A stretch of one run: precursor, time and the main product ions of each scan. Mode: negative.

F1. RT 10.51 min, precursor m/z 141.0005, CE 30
| m/z | rel. int. |
|---|---|
| 89.9069 | 100 |
| 111.8095 | 93 |
| 114.9489 | 93 |
| 132.3546 | 83 |

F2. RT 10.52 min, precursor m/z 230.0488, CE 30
| m/z | rel. int. |
|---|---|
| 141.9020 | 23 |
| 173.8620 | 24 |
| 184.0426 | 100 |
| 220.3261 | 57 |

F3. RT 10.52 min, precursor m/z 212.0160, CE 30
| m/z | rel. int. |
|---|---|
| 92.0494 | 26 |
| 136.0427 | 22 |
| 141.0005 | 27 |
| 146.0965 | 46 |
| 148.1122 | 100 |
| 156.0115 | 19 |
| 212.0127 | 8 |

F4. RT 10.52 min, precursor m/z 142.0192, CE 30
| m/z | rel. int. |
|---|---|
| 98.5360 | 100 |

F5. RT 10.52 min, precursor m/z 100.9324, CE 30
| m/z | rel. int. |
|---|---|
| 83.9297 | 1 |
| 100.9324 | 100 |

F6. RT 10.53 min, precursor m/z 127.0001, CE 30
| m/z | rel. int. |
|---|---|
| 70.7823 | 97 |
| 74.6479 | 99 |
| 112.6058 | 100 |

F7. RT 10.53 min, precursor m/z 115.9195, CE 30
| m/z | rel. int. |
|---|---|
| 89.0132 | 15 |
| 99.9245 | 17 |
| 115.9195 | 100 |

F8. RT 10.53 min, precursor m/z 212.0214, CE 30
| m/z | rel. int. |
|---|---|
| 92.0493 | 24 |
| 134.0269 | 5 |
| 136.0427 | 22 |
| 141.0005 | 27 |
| 146.0965 | 43 |
| 148.1122 | 100 |
| 156.0116 | 19 |

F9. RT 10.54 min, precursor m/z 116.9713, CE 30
| m/z | rel. int. |
|---|---|
| 79.9625 | 3 |
| 90.0082 | 4 |
| 99.9246 | 100 |

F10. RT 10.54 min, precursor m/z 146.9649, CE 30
| m/z | rel. int. |
|---|---|
| 72.8892 | 75 |
| 72.9242 | 73 |
| 75.9781 | 89 |
| 79.0195 | 81 |
| 83.0836 | 85 |
| 83.9886 | 87 |
| 89.0660 | 90 |
| 90.0209 | 84 |
| 91.9926 | 83 |
| 94.9258 | 79 |
| 101.9112 | 96 |
| 127.9628 | 85 |
| 128.0638 | 86 |
| 137.1839 | 78 |
| 139.1386 | 90 |
| 145.0464 | 100 |

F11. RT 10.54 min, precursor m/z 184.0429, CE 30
| m/z | rel. int. |
|---|---|
| 76.9688 | 5 |
| 94.9793 | 3 |
| 157.0518 | 1 |
| 164.0173 | 1 |
| 166.0322 | 14 |
| 182.0273 | 2 |
| 184.0429 | 100 |

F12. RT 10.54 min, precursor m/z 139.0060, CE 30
| m/z | rel. int. |
|---|---|
| 96.9589 | 100 |
| 106.1461 | 4 |
| 127.9098 | 4 |
| 139.0061 | 32 |

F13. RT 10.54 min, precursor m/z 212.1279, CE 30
| m/z | rel. int. |
|---|---|
| 92.0493 | 30 |
| 134.0271 | 5 |
| 136.0428 | 17 |
| 141.0005 | 35 |
| 146.0965 | 47 |
| 148.1123 | 100 |
| 156.0115 | 21 |

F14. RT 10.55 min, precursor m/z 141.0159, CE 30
| m/z | rel. int. |
|---|---|
| 70.8806 | 98 |
| 71.7498 | 75 |
| 80.7895 | 81 |
| 82.3479 | 88 |
| 87.0406 | 88 |
| 117.7151 | 100 |

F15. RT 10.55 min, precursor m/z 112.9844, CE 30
| m/z | rel. int. |
|---|---|
| 72.0098 | 80 |
| 74.9814 | 100 |
| 77.0268 | 67 |
| 77.9256 | 84 |
| 85.9945 | 80 |
| 89.9403 | 87 |
| 107.0792 | 91 |

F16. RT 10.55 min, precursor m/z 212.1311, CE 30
| m/z | rel. int. |
|---|---|
| 92.0494 | 31 |
| 136.0427 | 23 |
| 141.0004 | 34 |
| 146.0965 | 47 |
| 148.1122 | 100 |
| 156.0115 | 24 |

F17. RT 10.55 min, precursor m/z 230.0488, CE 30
| m/z | rel. int. |
|---|---|
| 78.3951 | 26 |
| 86.5861 | 24 |
| 103.1663 | 24 |
| 184.0428 | 59 |
| 217.9320 | 100 |
| 224.4593 | 23 |

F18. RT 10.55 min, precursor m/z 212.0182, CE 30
| m/z | rel. int. |
|---|---|
| 92.0493 | 30 |
| 136.0426 | 23 |
| 141.0004 | 27 |
| 146.0966 | 45 |
| 148.1122 | 100 |
| 156.0115 | 19 |

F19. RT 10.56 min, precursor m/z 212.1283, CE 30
| m/z | rel. int. |
|---|---|
| 92.0493 | 28 |
| 136.0427 | 20 |
| 141.0004 | 25 |
| 146.0966 | 44 |
| 148.1122 | 100 |
| 156.0115 | 20 |

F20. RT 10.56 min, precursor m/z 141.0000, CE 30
| m/z | rel. int. |
|---|---|
| 72.2455 | 100 |
| 115.8262 | 97 |
| 125.0348 | 98 |

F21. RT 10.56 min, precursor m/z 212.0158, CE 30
| m/z | rel. int. |
|---|---|
| 92.0493 | 33 |
| 136.0426 | 21 |
| 141.0004 | 29 |
| 146.0965 | 48 |
| 148.1122 | 100 |
| 156.0114 | 19 |

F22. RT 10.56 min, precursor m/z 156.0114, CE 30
| m/z | rel. int. |
|---|---|
| 79.9797 | 2 |
| 88.0025 | 4 |
| 92.0493 | 37 |
| 129.0450 | 2 |
| 156.0116 | 100 |

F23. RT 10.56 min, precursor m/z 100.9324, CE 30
| m/z | rel. int. |
|---|---|
| 99.9246 | 60 |
| 100.9324 | 100 |

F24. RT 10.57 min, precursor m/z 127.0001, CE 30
| m/z | rel. int. |
|---|---|
| 70.6999 | 85 |
| 122.9787 | 100 |

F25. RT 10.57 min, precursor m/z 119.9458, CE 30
| m/z | rel. int. |
|---|---|
| 79.0287 | 100 |

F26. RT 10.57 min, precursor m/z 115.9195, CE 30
| m/z | rel. int. |
|---|---|
| 89.0134 | 14 |
| 96.1034 | 3 |
| 99.9244 | 20 |
| 115.9195 | 100 |

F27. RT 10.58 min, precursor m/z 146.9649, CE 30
| m/z | rel. int. |
|---|---|
| 75.7755 | 82 |
| 81.5480 | 89 |
| 96.5003 | 89 |
| 97.2530 | 100 |
| 111.6414 | 89 |
| 115.8797 | 83 |
| 121.3399 | 88 |

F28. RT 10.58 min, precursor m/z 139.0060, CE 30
| m/z | rel. int. |
|---|---|
| 96.9589 | 100 |
| 139.0059 | 41 |

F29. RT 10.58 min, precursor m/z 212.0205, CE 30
| m/z | rel. int. |
|---|---|
| 92.0494 | 30 |
| 136.0426 | 20 |
| 141.0004 | 28 |
| 146.0965 | 47 |
| 148.1122 | 100 |
| 156.0115 | 21 |

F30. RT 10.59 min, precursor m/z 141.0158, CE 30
| m/z | rel. int. |
|---|---|
| 72.0550 | 74 |
| 76.0520 | 77 |
| 90.9119 | 91 |
| 95.9427 | 79 |
| 97.9669 | 74 |
| 100.8694 | 73 |
| 106.9708 | 80 |
| 115.9505 | 78 |
| 119.1059 | 100 |
| 130.0145 | 97 |
| 132.0952 | 82 |

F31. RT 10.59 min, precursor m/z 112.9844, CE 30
| m/z | rel. int. |
|---|---|
| 70.3284 | 78 |
| 71.3973 | 94 |
| 84.5359 | 100 |
| 90.1331 | 99 |
| 92.4622 | 87 |
| 92.5042 | 89 |
| 105.3386 | 99 |

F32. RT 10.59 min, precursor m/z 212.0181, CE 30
| m/z | rel. int. |
|---|---|
| 92.0493 | 28 |
| 134.0272 | 6 |
| 136.0429 | 20 |
| 141.0005 | 30 |
| 146.0966 | 46 |
| 148.1122 | 100 |
| 156.0117 | 23 |

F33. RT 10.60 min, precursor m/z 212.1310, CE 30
| m/z | rel. int. |
|---|---|
| 92.0494 | 31 |
| 136.0428 | 21 |
| 141.0006 | 33 |
| 146.0967 | 50 |
| 148.1122 | 100 |
| 156.0116 | 25 |

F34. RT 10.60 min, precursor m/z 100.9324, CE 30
| m/z | rel. int. |
|---|---|
| 99.9246 | 51 |
| 100.9324 | 100 |

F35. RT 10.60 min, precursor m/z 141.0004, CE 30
| m/z | rel. int. |
|---|---|
| 75.7871 | 95 |
| 109.3925 | 100 |

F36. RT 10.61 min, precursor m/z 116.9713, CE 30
| m/z | rel. int. |
|---|---|
| 90.0082 | 7 |
| 99.9245 | 100 |
| 100.8664 | 3 |

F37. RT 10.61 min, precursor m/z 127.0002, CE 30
| m/z | rel. int. |
|---|---|
| 70.0749 | 100 |

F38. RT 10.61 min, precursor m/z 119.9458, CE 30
| m/z | rel. int. |
|---|---|
| 119.9458 | 9 |
| 120.0188 | 20 |
| 120.0554 | 100 |

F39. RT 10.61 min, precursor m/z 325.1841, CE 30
| m/z | rel. int. |
|---|---|
| 81.9242 | 1 |
| 90.1196 | 1 |
| 92.9268 | 5 |
| 183.0119 | 2 |
| 325.1845 | 100 |

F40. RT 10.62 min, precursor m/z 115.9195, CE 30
| m/z | rel. int. |
|---|---|
| 89.0131 | 16 |
| 99.9245 | 22 |
| 115.9197 | 100 |

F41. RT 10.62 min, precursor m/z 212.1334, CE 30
| m/z | rel. int. |
|---|---|
| 92.0494 | 26 |
| 136.0426 | 20 |
| 141.0005 | 33 |
| 146.0965 | 45 |
| 148.1122 | 100 |
| 156.0116 | 20 |
| 212.1331 | 5 |

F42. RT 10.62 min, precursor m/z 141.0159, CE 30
| m/z | rel. int. |
|---|---|
| 76.1851 | 93 |
| 107.9870 | 88 |
| 122.5253 | 100 |

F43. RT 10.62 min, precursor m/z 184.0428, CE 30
| m/z | rel. int. |
|---|---|
| 76.9687 | 5 |
| 78.9843 | 1 |
| 94.9793 | 3 |
| 157.0514 | 1 |
| 164.0167 | 1 |
| 166.0320 | 12 |
| 182.0273 | 2 |
| 184.0429 | 100 |

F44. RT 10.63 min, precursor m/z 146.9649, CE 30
| m/z | rel. int. |
|---|---|
| 83.3913 | 91 |
| 107.4195 | 100 |
| 139.9209 | 92 |

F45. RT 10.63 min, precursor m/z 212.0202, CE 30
| m/z | rel. int. |
|---|---|
| 92.0493 | 26 |
| 136.0427 | 21 |
| 141.0005 | 28 |
| 146.0966 | 47 |
| 148.1122 | 100 |
| 156.0116 | 20 |

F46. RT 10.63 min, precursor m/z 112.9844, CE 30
| m/z | rel. int. |
|---|---|
| 71.9455 | 81 |
| 72.9913 | 74 |
| 73.0904 | 78 |
| 76.9708 | 86 |
| 77.1127 | 78 |
| 80.1017 | 84 |
| 81.0073 | 70 |
| 85.9024 | 74 |
| 95.9507 | 100 |
| 98.8563 | 84 |
| 100.0754 | 81 |
| 103.0902 | 93 |
| 103.1294 | 79 |

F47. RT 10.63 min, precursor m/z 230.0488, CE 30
| m/z | rel. int. |
|---|---|
| 184.0429 | 54 |
| 206.1708 | 24 |
| 217.5922 | 100 |

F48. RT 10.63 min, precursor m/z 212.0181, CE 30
| m/z | rel. int. |
|---|---|
| 92.0494 | 30 |
| 134.0271 | 5 |
| 136.0426 | 19 |
| 141.0005 | 30 |
| 146.0966 | 46 |
| 148.1122 | 100 |
| 156.0114 | 22 |

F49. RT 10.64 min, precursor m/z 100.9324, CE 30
| m/z | rel. int. |
|---|---|
| 95.8762 | 1 |
| 100.9324 | 100 |

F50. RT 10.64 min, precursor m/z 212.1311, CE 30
| m/z | rel. int. |
|---|---|
| 92.0493 | 30 |
| 136.0426 | 20 |
| 141.0005 | 33 |
| 146.0965 | 47 |
| 148.1122 | 100 |
| 156.0114 | 21 |

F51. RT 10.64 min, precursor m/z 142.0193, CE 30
| m/z | rel. int. |
|---|---|
| 79.1878 | 81 |
| 91.1630 | 100 |

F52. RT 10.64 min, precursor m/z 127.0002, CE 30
| m/z | rel. int. |
|---|---|
| 70.9103 | 87 |
| 71.5220 | 100 |
| 75.0926 | 77 |
| 86.6094 | 82 |
| 117.5680 | 79 |

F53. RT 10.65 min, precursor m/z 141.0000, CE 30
| m/z | rel. int. |
|---|---|
| 90.5071 | 97 |
| 118.0231 | 100 |

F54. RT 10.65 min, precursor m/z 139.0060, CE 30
| m/z | rel. int. |
|---|---|
| 79.1008 | 5 |
| 96.9589 | 100 |
| 128.8344 | 4 |
| 132.1490 | 5 |
| 139.0056 | 34 |

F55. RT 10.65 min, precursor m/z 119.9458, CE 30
| m/z | rel. int. |
|---|---|
| 74.3516 | 90 |
| 80.1066 | 97 |
| 102.6403 | 89 |
| 102.6495 | 98 |
| 105.2204 | 88 |
| 119.9454 | 100 |

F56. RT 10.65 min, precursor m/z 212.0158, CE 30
| m/z | rel. int. |
|---|---|
| 92.0493 | 28 |
| 136.0425 | 23 |
| 141.0004 | 28 |
| 146.0965 | 45 |
| 148.1121 | 100 |
| 156.0115 | 22 |

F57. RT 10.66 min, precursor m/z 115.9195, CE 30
| m/z | rel. int. |
|---|---|
| 89.0134 | 14 |
| 99.9248 | 21 |
| 102.9842 | 4 |
| 115.9195 | 100 |

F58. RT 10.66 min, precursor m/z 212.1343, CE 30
| m/z | rel. int. |
|---|---|
| 92.0493 | 29 |
| 136.0426 | 17 |
| 141.0006 | 25 |
| 146.0964 | 44 |
| 148.1122 | 100 |
| 156.0114 | 20 |

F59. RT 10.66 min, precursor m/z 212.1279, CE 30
| m/z | rel. int. |
|---|---|
| 92.0494 | 32 |
| 134.0269 | 6 |
| 136.0428 | 24 |
| 141.0004 | 31 |
| 146.0966 | 46 |
| 148.1122 | 100 |
| 156.0115 | 20 |

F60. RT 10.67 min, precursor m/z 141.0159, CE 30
| m/z | rel. int. |
|---|---|
| 81.8955 | 84 |
| 96.3152 | 100 |
| 97.3328 | 90 |

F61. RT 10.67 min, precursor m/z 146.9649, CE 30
| m/z | rel. int. |
|---|---|
| 131.7974 | 100 |

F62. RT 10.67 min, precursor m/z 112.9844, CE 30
| m/z | rel. int. |
|---|---|
| 87.8366 | 100 |
| 93.8537 | 100 |
| 95.9508 | 92 |

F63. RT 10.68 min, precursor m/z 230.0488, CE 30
| m/z | rel. int. |
|---|---|
| 74.9355 | 19 |
| 142.8408 | 18 |
| 159.9768 | 21 |
| 184.0434 | 70 |
| 203.9721 | 22 |
| 216.0978 | 100 |

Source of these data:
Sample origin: Homo sapiens
Instrument: Thermo Q Exactive HF hybrid Orbitrap
Material: iPSC-derived cardiomyocytes
Mass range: lowmz
Treatment: fatty acid supplementation
Time: 6 days
Method: reversed phase C18, negative mode
Genotype: HADHA mutant
Study: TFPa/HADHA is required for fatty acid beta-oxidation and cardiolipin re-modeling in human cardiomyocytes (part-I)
